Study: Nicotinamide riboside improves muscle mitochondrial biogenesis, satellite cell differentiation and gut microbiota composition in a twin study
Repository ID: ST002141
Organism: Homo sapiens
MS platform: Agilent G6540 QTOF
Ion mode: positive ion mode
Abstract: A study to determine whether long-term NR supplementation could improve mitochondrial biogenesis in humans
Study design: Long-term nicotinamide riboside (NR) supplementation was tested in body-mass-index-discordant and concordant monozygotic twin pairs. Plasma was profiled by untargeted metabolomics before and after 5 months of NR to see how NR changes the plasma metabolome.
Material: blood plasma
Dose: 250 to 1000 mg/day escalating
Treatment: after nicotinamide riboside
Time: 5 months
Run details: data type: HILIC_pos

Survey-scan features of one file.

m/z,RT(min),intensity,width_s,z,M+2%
74.096,3.49,4.3e2,10,-,-
346.132,3.49,4.2e2,8,-,-
115.086,3.49,4.0e2,11,-,-
385.349,3.50,5.5e2,10,-,-
350.291,3.50,5.0e2,4,-,-
410.346,3.50,4.6e2,12,-,-
150.127,3.51,6.1e2,13,-,-
242.221,3.51,5.7e2,21,-,-
223.217,3.51,5.2e2,13,-,-
174.124,3.51,4.1e2,11,-,-
300.289,3.51,4.0e2,16,-,-
157.170,3.52,4.9e2,20,-,-
128.082,3.53,4.6e2,7,-,-
484.411,3.53,3.8e2,6,-,-
337.321,3.53,3.8e2,7,-,-
200.165,3.54,4.2e2,6,-,-
125.071,3.54,4.1e2,6,-,-
498.401,3.54,4.0e2,11,-,-
234.100,3.54,3.5e2,7,-,-
80.947,3.55,5.6e2,14,-,-
107.070,3.55,4.5e2,15,-,-
537.393,3.55,3.8e2,40,-,-
125.986,3.55,3.5e2,6,-,-
453.344,3.56,5.4e2,9,-,-
364.142,3.56,4.5e2,21,-,-
326.339,3.57,4.5e2,7,-,-
228.232,3.57,4.1e2,7,-,-
236.937,3.58,5.2e2,6,-,-
359.123,3.58,4.8e2,16,-,-
206.190,3.58,4.8e2,4,-,-
454.368,3.58,4.3e2,6,-,-
147.983,3.58,3.9e2,9,-,-
288.228,3.58,3.4e2,7,-,-
139.050,3.59,6.4e2,14,-,-
142.097,3.59,5.4e2,19,-,-
172.096,3.59,4.7e2,12,-,-
131.929,3.59,3.6e2,10,-,-
466.374,3.59,3.5e2,12,-,-
243.207,3.60,5.1e2,14,-,-
131.162,3.60,4.3e2,37,-,-
426.363,3.60,3.8e2,9,-,-
606.389,3.60,3.6e2,12,-,-
74.096,3.60,3.6e2,4,-,-
319.284,3.60,3.6e2,7,-,-
346.133,3.61,4.5e2,17,-,-
568.302,3.61,3.4e2,4,-,-
155.118,3.63,5.3e2,8,-,-
923.014,3.63,5.1e2,11,-,-
383.390,3.63,4.7e2,6,-,-
135.066,3.63,4.2e2,7,-,-
558.445,3.63,4.1e2,4,-,-
156.110,3.63,3.8e2,10,-,-
381.343,3.64,5.0e2,9,-,-
388.252,3.64,4.8e2,5,-,-
208.134,3.64,4.6e2,13,-,-
199.128,3.65,7.5e2,6,-,-
165.111,3.65,4.6e2,8,-,-
454.374,3.65,4.5e2,4,-,-
456.347,3.65,4.3e2,6,-,-
251.183,3.65,4.1e2,7,-,-
429.341,3.65,4.0e2,9,-,-
174.126,3.66,4.9e2,3,-,-
369.346,3.66,4.7e2,13,-,-
224.176,3.66,4.0e2,6,-,-
453.785,3.66,3.7e2,10,-,-
352.320,3.66,3.5e2,5,-,-
408.330,3.67,4.6e2,9,-,-
396.355,3.67,3.8e2,4,-,-
148.111,3.67,3.5e2,6,-,-
223.988,3.67,3.4e2,6,-,-
201.102,3.68,5.6e2,41,-,-
174.955,3.68,4.7e2,15,-,-
673.529,3.68,3.8e2,7,-,-
672.522,3.69,4.9e2,21,-,-
326.342,3.69,4.4e2,5,-,-
279.161,3.69,4.2e2,18,-,-
386.119,3.70,4.8e2,5,-,-
288.088,3.70,4.0e2,9,-,-
325.200,3.70,3.7e2,12,-,-
127.084,3.71,6.7e2,9,-,-
428.383,3.71,6.0e2,20,-,-
356.077,3.71,5.0e2,7,-,-
406.328,3.71,4.4e2,6,-,-
114.091,3.71,4.3e2,21,-,-
609.338,3.71,4.1e2,16,-,-
104.070,3.71,3.6e2,3,-,-
250.179,3.71,3.5e2,5,-,-
383.398,3.72,5.1e2,16,-,-
283.176,3.72,5.0e2,3,-,-
126.055,3.72,5.0e2,6,-,-
237.167,3.72,5.0e2,4,-,-
174.124,3.72,4.9e2,11,-,-
74.096,3.72,3.5e2,4,-,-
557.445,3.74,6.5e2,12,-,-
162.127,3.74,6.4e2,18,-,-
366.322,3.74,3.8e2,8,-,-
435.179,3.74,3.6e2,7,-,-
645.493,3.74,3.6e2,21,-,-
131.163,3.74,3.5e2,3,-,-
629.501,3.75,3.4e2,15,-,-
